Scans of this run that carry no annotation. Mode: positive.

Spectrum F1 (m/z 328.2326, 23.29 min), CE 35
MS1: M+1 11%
[
{284.1622, 119}
{283.1765, 999}
]

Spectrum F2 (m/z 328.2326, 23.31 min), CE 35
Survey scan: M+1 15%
[
{284.1754, 127}
{283.1938, 999}
]

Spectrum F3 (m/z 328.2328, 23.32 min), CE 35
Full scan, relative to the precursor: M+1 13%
[
{284.2064, 117}
{283.1782, 999}
]

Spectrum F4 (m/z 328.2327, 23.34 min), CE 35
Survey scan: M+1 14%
[
{284.2721, 121}
{283.1687, 999}
]

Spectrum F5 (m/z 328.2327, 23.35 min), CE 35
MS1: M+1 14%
[
{284.0919, 126}
{283.1201, 999}
]

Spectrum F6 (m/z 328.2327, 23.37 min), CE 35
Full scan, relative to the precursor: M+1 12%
[
{284.2546, 116}
{283.1774, 999}
]

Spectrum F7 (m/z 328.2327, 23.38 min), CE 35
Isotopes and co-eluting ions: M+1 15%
[
{284.1177, 118}
{283.1006, 999}
]

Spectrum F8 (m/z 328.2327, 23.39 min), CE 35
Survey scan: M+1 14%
[
{284.1946, 116}
{283.1406, 999}
]

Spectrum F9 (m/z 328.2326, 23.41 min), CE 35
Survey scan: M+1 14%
[
{284.2817, 117}
{283.1417, 999}
]

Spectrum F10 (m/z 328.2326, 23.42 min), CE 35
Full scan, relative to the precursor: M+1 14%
[
{284.1583, 118}
{283.1595, 999}
]

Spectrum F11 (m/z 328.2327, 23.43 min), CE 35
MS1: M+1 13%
[
{284.1866, 108}
{283.1412, 999}
]

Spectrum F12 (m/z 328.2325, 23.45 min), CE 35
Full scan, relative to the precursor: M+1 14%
[
{284.2743, 110}
{283.1727, 999}
]

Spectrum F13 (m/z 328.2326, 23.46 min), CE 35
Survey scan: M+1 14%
[
{284.1954, 110}
{283.1926, 999}
]

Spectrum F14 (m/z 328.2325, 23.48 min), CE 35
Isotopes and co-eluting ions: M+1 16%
[
{284.2515, 130}
{283.1999, 999}
]

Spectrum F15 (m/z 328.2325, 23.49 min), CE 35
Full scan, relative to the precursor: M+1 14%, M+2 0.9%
[
{284.2815, 132}
{283.1297, 999}
]

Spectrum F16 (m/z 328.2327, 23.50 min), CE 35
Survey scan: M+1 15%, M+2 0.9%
[
{284.2274, 118}
{283.1289, 999}
]

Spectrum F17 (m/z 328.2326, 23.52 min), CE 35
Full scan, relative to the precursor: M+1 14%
[
{284.1743, 126}
{283.1753, 999}
]

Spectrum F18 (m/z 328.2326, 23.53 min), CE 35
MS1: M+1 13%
[
{284.1797, 127}
{283.1639, 999}
]

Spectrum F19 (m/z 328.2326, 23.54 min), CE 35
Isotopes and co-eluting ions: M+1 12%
[
{284.2075, 116}
{283.0902, 999}
]

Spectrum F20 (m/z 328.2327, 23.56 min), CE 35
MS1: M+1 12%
[
{284.1741, 112}
{283.1658, 999}
]

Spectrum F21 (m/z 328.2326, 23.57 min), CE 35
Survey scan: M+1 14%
[
{284.1670, 115}
{283.1962, 999}
]

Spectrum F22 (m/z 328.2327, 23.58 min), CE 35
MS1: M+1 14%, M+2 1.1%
[
{284.1844, 122}
{283.1909, 999}
]

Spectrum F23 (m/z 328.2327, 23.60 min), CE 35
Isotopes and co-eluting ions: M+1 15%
[
{284.2989, 103}
{283.1774, 999}
]

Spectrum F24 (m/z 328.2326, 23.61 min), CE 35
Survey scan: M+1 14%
[
{284.2645, 108}
{283.1545, 999}
]

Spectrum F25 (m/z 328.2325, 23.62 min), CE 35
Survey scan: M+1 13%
[
{284.1423, 121}
{283.1351, 999}
]

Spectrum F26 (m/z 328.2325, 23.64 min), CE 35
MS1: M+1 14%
[
{284.2729, 125}
{283.1595, 999}
]

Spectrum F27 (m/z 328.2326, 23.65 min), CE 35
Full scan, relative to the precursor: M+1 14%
[
{284.2337, 127}
{283.1070, 999}
]

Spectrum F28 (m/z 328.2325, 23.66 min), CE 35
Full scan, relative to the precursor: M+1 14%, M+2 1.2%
[
{284.2718, 107}
{283.1577, 999}
]

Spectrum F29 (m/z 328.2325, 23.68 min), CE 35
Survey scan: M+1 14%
[
{284.2787, 127}
{283.1451, 999}
]

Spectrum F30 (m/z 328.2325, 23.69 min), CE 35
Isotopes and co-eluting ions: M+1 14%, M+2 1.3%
[
{284.1478, 111}
{283.1000, 999}
]

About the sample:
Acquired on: LTQ-FT (Thermo Fisher Scientific)
Sample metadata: blank injection
Data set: Lotus japonicus flower metabolite analysis
